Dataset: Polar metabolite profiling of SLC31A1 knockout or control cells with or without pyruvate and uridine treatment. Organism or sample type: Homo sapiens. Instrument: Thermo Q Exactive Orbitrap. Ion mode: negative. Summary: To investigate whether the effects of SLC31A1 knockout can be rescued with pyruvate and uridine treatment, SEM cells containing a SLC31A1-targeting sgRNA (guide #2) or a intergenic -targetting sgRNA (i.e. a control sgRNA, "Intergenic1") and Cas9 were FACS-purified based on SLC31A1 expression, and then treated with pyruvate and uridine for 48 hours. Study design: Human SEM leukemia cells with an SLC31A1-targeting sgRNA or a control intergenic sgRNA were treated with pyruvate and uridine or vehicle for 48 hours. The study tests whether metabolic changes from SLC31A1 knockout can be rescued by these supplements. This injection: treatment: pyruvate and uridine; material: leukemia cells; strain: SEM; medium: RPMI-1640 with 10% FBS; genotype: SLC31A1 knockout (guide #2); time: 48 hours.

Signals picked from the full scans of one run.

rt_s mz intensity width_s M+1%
512 258.985 9.2e4 6 -
512 297.047 8.0e4 6 -
514 163.074 6.2e5 15 -
514 106.996 5.5e5 36 -
514 144.968 4.7e5 7 -
514 165.020 3.7e5 36 -
514 331.088 3.4e5 12 -
514 221.031 2.4e5 11 -
514 98.025 2.4e5 10 -
514 229.083 2.0e5 9 -
514 169.062 1.7e5 12 -
514 145.032 1.6e5 10 -
514 145.051 1.6e5 13 -
514 116.983 1.5e5 13 -
514 150.002 1.3e5 16 -
514 377.054 1.0e5 6 -
514 379.051 9.0e4 19 -
514 418.069 8.3e4 15 -
515 439.149 6.3e5 9 -
515 76.970 3.6e5 37 -
515 266.060 3.0e5 19 -
515 165.099 2.5e5 6 -
515 135.036 2.4e5 6 -
515 338.045 2.0e5 9 -
515 86.025 1.5e5 7 -
515 316.068 1.1e5 4 -
515 173.045 1.0e5 7 -
515 440.093 9.6e4 6 -
515 389.054 9.3e4 9 -
515 133.041 9.0e4 6 -
515 402.118 8.9e4 7 -
515 503.105 8.4e4 4 -
515 465.070 8.4e4 10 -
516 227.202 9.1e4 9 -
516 71.014 1.1e6 6 -
516 664.120 5.6e5 12 -
516 88.988 4.6e5 33 -
516 213.982 4.2e5 33 -
516 309.083 1.6e5 12 -
516 164.989 1.2e5 7 -
516 331.556 1.2e5 6 -
516 129.056 9.0e4 7 -
518 439.091 3.5e5 12 -
518 171.007 7.6e5 9 -
518 364.057 6.3e5 16 -
518 461.075 5.7e5 19 -
518 383.065 4.4e5 18 -
518 369.004 4.0e5 10 20
518 419.064 3.8e5 10 -
518 256.096 3.3e5 7 -
518 381.085 3.2e5 13 -
518 242.080 3.2e5 7 -
518 292.073 3.0e5 7 -
518 151.051 2.4e5 9 -
518 126.020 2.3e5 27 -
518 229.036 1.7e5 19 -
518 422.144 1.6e5 9 -
518 438.094 1.5e5 12 -
518 390.036 1.5e5 13 -
518 130.999 1.4e5 9 -
518 379.069 1.4e5 4 -
518 205.036 1.4e5 10 -
518 440.152 1.3e5 12 -
518 146.046 1.2e5 6 -
518 513.118 1.1e5 7 -
518 451.092 1.1e5 7 -
518 241.036 9.2e4 4 -
518 428.097 7.9e4 12 -
518 269.030 7.6e4 18 -
519 119.035 1.4e6 15 -
519 318.097 5.7e5 7 6
519 223.046 3.9e5 13 -
519 263.041 3.1e5 16 -
519 351.093 2.8e5 40 -
519 197.022 2.2e5 7 -
519 193.024 2.1e5 7 -
519 137.024 1.7e5 13 -
519 665.123 1.5e5 10 19
519 144.002 1.5e5 7 -
519 118.030 1.4e5 10 -
519 199.025 1.3e5 10 -
519 407.064 1.2e5 10 -
519 344.046 1.2e5 13 -
519 479.085 1.2e5 9 -
519 290.100 1.2e5 12 -
519 383.085 9.9e4 3 -
519 361.042 7.7e4 4 -
519 389.034 7.5e4 6 -
521 363.057 4.4e5 13 -
521 437.080 8.2e4 22 -
521 348.063 1.3e6 5 -
521 319.048 1.2e6 6 12
521 353.993 8.0e5 12 19
521 347.043 7.6e5 7 -
521 363.038 5.9e5 7 -
521 318.052 3.5e5 6 -
521 346.046 2.7e5 4 -
521 136.040 2.5e5 34 -
521 381.049 2.4e5 6 -
521 362.041 2.0e5 4 -
521 142.015 2.0e5 27 -
521 289.057 1.4e5 12 -
521 462.079 1.4e5 15 -
521 382.065 1.4e5 10 -
521 495.079 1.3e5 10 -
521 308.982 1.1e5 6 -
521 513.089 1.1e5 15 -
521 267.061 1.1e5 6 -
521 273.092 1.1e5 4 -
521 618.103 9.6e4 6 -
521 454.057 9.3e4 9 -
521 397.100 8.5e4 4 -
521 392.053 8.5e4 7 -
521 409.044 8.4e4 4 -
521 395.064 8.2e4 7 -
521 378.074 7.8e4 3 -
521 317.033 7.4e4 4 -
522 429.049 2.3e5 9 8
522 122.025 3.9e5 39 -
522 95.980 2.8e5 18 -
522 460.079 2.0e5 15 -
522 371.084 1.8e5 6 -
522 380.091 1.6e5 30 -
522 448.079 1.5e5 7 -
522 381.110 1.4e5 13 -
522 278.999 1.3e5 6 -
522 301.057 1.3e5 4 -
522 322.050 1.2e5 7 -
522 366.971 1.1e5 7 -
524 557.143 1.1e5 12 -
524 343.043 6.9e5 16 -
524 421.062 5.0e5 7 -
524 365.037 4.9e5 14 -
524 608.161 4.4e5 10 14
524 263.002 2.1e5 10 -
524 391.053 2.0e5 7 -
524 560.094 1.6e5 4 -
524 374.081 1.5e5 7 -
525 374.042 8.3e5 44 -
525 432.128 5.9e5 10 -
525 449.075 5.9e5 12 -
525 73.029 5.8e5 7 -
525 436.082 5.7e5 21 -
525 489.069 4.4e5 9 -
525 331.049 2.1e5 12 -
527 157.014 5.5e5 6 -
527 233.030 3.5e5 4 -
527 321.081 3.5e5 4 -
527 234.992 3.1e5 7 -
527 619.100 3.1e5 10 -
527 248.974 2.6e5 4 -
528 174.997 1.5e6 9 -
528 175.315 1.0e6 18 -
528 126.003 8.9e5 12 -
528 271.004 4.1e5 9 3
528 571.000 3.1e5 24 -
530 131.035 1.3e6 25 -
530 88.012 7.3e5 22 -
530 117.008 6.1e5 27 -
530 229.977 6.1e5 10 -
530 322.022 4.6e5 14 -
531 467.112 2.1e5 41 -
531 211.002 1.3e6 24 -
531 375.003 8.4e5 21 -
531 253.002 8.1e5 6 -
531 73.029 7.1e5 21 -
531 226.996 4.6e5 4 -
531 471.071 3.3e5 12 15
531 397.000 3.3e5 4 -
531 440.105 3.3e5 9 -
531 451.073 2.6e5 4 -
532 535.075 1.4e5 24 -
533 174.779 1.1e6 10 -
533 332.076 9.4e5 17 -
533 334.077 6.0e5 33 -
533 456.087 5.0e5 19 -
533 349.079 3.1e5 4 -
533 333.047 3.0e5 4 -
533 439.150 2.7e5 4 -
534 524.094 1.4e5 13 12
534 230.067 7.5e4 15 -
534 157.014 8.5e5 12 -
534 347.043 4.8e5 6 -
534 389.013 4.4e5 25 -
534 549.058 4.0e5 21 -
534 550.062 3.5e5 4 -
534 263.041 3.4e5 4 -
534 278.060 3.3e5 4 -
534 411.078 3.0e5 4 -
535 351.022 1.5e5 19 -
535 678.141 8.6e4 15 28
535 376.006 8.2e4 24 29
536 523.092 6.6e5 12 -
536 393.014 4.9e5 6 -
536 354.065 3.9e5 4 -
536 339.960 3.0e5 18 11
537 176.021 1.3e6 15 -
537 175.272 6.9e5 12 -
537 272.089 6.4e5 65 -
537 361.048 5.1e5 23 -
537 264.073 4.1e5 16 -
537 540.053 3.3e5 15 -
537 399.079 2.9e5 4 -
537 281.051 2.8e5 4 -
537 519.100 2.6e5 4 -
537 302.036 2.5e5 4 -
539 72.993 3.4e5 7 -
539 350.048 2.9e5 4 -
539 593.119 2.8e5 4 -
539 542.061 2.6e5 4 -
540 174.975 1.1e6 18 -
540 155.000 9.2e5 7 -
540 176.090 7.1e5 9 -
540 662.104 5.9e5 15 -
540 138.002 5.2e5 37 -
540 349.042 4.2e5 4 -
540 333.068 3.3e5 7 -
540 458.040 2.2e5 13 -
542 838.141 9.6e5 13 -
542 423.079 7.1e5 13 -
542 507.080 5.9e5 12 -
542 95.014 5.2e5 15 -
542 337.077 3.2e5 10 -
542 336.066 2.5e5 4 -
542 495.110 1.9e5 4 -
543 663.106 1.1e5 15 -
543 257.982 6.0e5 9 -
543 379.069 3.6e5 8 -
543 371.084 3.2e5 12 -
543 236.998 2.9e5 4 -
543 393.094 2.3e5 4 -
544 506.087 9.3e4 27 -
545 155.000 9.5e5 6 -
545 165.067 7.0e5 18 -
545 113.036 5.3e5 7 -
545 235.046 5.2e5 7 -
545 141.019 3.5e5 18 -
545 301.057 3.3e5 13 -
545 231.063 2.6e5 9 -
545 246.034 2.0e5 4 -
545 519.100 1.9e5 4 -
546 182.010 1.2e6 19 -
546 573.032 8.0e5 12 -
546 229.977 7.4e5 13 -
546 379.089 7.2e5 15 23
546 396.999 6.4e5 12 -
546 161.046 5.5e5 13 -
546 261.073 5.0e5 8 4
546 395.084 2.4e5 19 10
546 366.069 2.4e5 33 -
546 265.020 2.3e5 4 -
546 256.237 2.3e5 4 -
546 291.072 2.1e5 7 -
546 248.050 2.1e5 24 8
546 442.092 1.8e5 4 -
546 424.082 1.6e5 13 -
546 397.110 1.6e5 4 -
546 263.089 1.6e5 4 -
546 378.074 1.6e5 7 -
546 383.045 1.2e5 4 -
547 327.048 4.0e5 13 10
547 381.068 2.8e5 8 14
547 522.014 9.2e4 10 -
548 309.019 9.3e5 9 8
548 126.020 2.6e5 10 -
548 168.012 2.4e5 6 -
548 255.062 2.2e5 11 -
548 273.074 1.8e5 16 -
548 294.055 1.4e5 4 -
548 258.985 1.2e5 4 -
549 345.058 1.6e6 19 -
549 278.060 1.1e6 36 -
549 175.001 9.7e5 7 -
549 292.068 6.5e5 19 -
549 121.030 5.5e5 176 -
549 135.056 5.5e5 47 -
549 88.004 5.5e5 353 -
549 175.091 5.3e5 9 -
549 291.036 4.9e5 15 -
549 165.020 2.8e5 6 -
549 407.013 2.6e5 10 -
549 353.010 2.0e5 4 -
549 389.035 1.6e5 4 -
550 461.075 1.1e6 35 -
550 425.094 4.0e5 33 -
551 80.965 1.5e6 320 -
551 219.051 5.6e5 12 -
551 213.982 4.9e5 36 -
551 287.041 4.2e5 11 11
551 441.089 3.6e5 20 -
551 259.046 3.3e5 21 -
551 72.993 2.9e5 12 -
551 392.053 2.8e5 19 -
551 223.046 2.7e5 6 -
551 136.040 2.4e5 25 -
551 333.047 2.4e5 10 -
551 574.036 2.1e5 15 -
551 317.033 2.0e5 9 -
551 463.109 1.6e5 7 -
551 390.015 1.5e5 4 -
551 504.067 1.4e5 4 -
551 407.064 1.3e5 9 -
551 417.067 1.2e5 4 -
551 262.018 1.2e5 6 -
551 291.009 1.0e5 4 -
551 471.103 9.2e4 9 -
552 393.049 1.1e6 16 18
552 254.991 5.8e5 8 18
552 98.967 5.7e5 46 -
552 347.044 4.4e5 21 -
552 361.023 4.1e5 18 -
552 139.004 3.3e5 25 -
552 210.034 3.1e5 9 -
552 619.099 3.1e5 9 -
552 462.078 2.9e5 20 -
552 149.046 2.8e5 6 -
552 143.108 2.6e5 7 -
552 427.074 2.4e5 3 -
552 395.064 2.1e5 21 -
552 140.983 1.7e5 7 -
552 499.095 1.5e5 14 -
552 394.068 1.4e5 4 -
552 360.026 1.3e5 4 -
552 537.110 1.3e5 4 -
552 355.052 1.2e5 6 -
552 432.128 1.2e5 4 -
552 238.979 1.1e5 6 -
552 377.046 1.1e5 4 -
552 426.098 1.0e5 10 -
552 243.062 1.0e5 4 -
552 488.074 9.6e4 25 -
552 494.083 9.0e4 3 -
553 221.030 6.2e5 9 -
553 197.007 5.1e5 21 -
553 293.052 5.1e5 28 -
553 232.946 1.7e5 4 -
553 433.063 1.4e5 6 -
553 398.003 1.3e5 16 -
553 315.013 1.2e5 7 -
553 279.072 1.1e5 4 -
553 257.031 7.8e4 6 -
553 439.073 7.8e4 4 -
555 381.049 1.1e5 9 -
555 76.970 6.7e5 149 -
555 175.009 5.4e5 9 -
555 405.068 4.1e5 24 -
555 460.079 3.7e5 14 -
555 322.051 2.8e5 15 -
555 331.031 2.8e5 9 -
555 199.025 2.7e5 37 -
555 408.060 2.3e5 12 -
555 137.025 2.1e5 42 -
555 381.105 1.9e5 37 -
555 468.100 1.7e5 19 -
555 682.133 1.7e5 13 -
555 233.031 1.6e5 13 -
555 317.052 1.5e5 4 -
555 319.068 1.3e5 5 -
555 591.103 1.2e5 4 -
555 401.055 9.7e4 4 -
555 465.092 9.2e4 9 -
555 563.108 9.0e4 4 -
555 410.029 8.8e4 12 -
556 337.042 5.8e5 15 17
556 187.025 4.2e5 21 -
556 114.020 2.8e5 7 -
556 283.265 2.6e5 351 -
556 125.024 2.4e5 42 -
556 201.982 2.4e5 63 -
556 337.089 2.0e5 4 -
556 497.078 1.1e5 16 -
556 362.043 1.0e5 4 -
556 437.021 9.5e4 44 -
556 415.052 8.9e4 4 -
556 350.977 8.5e4 4 -
556 463.081 8.1e4 19 -
556 353.037 7.8e4 6 -
558 175.011 6.3e5 6 -
558 251.041 4.3e5 15 26
558 302.052 2.3e5 18 -
558 349.042 2.0e5 22 -
558 232.046 1.6e5 9 -
558 327.034 1.5e5 11 -
558 273.092 1.1e5 9 -
558 236.998 1.0e5 4 -
558 262.057 1.0e5 18 -
558 293.071 8.9e4 7 -
558 278.003 8.4e4 4 -
558 260.049 8.1e4 4 -
558 450.094 7.8e4 9 -
559 345.083 1.4e5 12 10
559 181.992 4.8e5 39 -
559 467.104 2.7e5 13 -
559 151.994 2.0e5 7 -
559 289.057 1.9e5 12 -
559 361.078 1.7e5 24 -
559 146.025 1.5e5 6 -
559 109.029 1.3e5 6 -
559 275.013 1.2e5 7 -
559 322.981 1.1e5 15 -
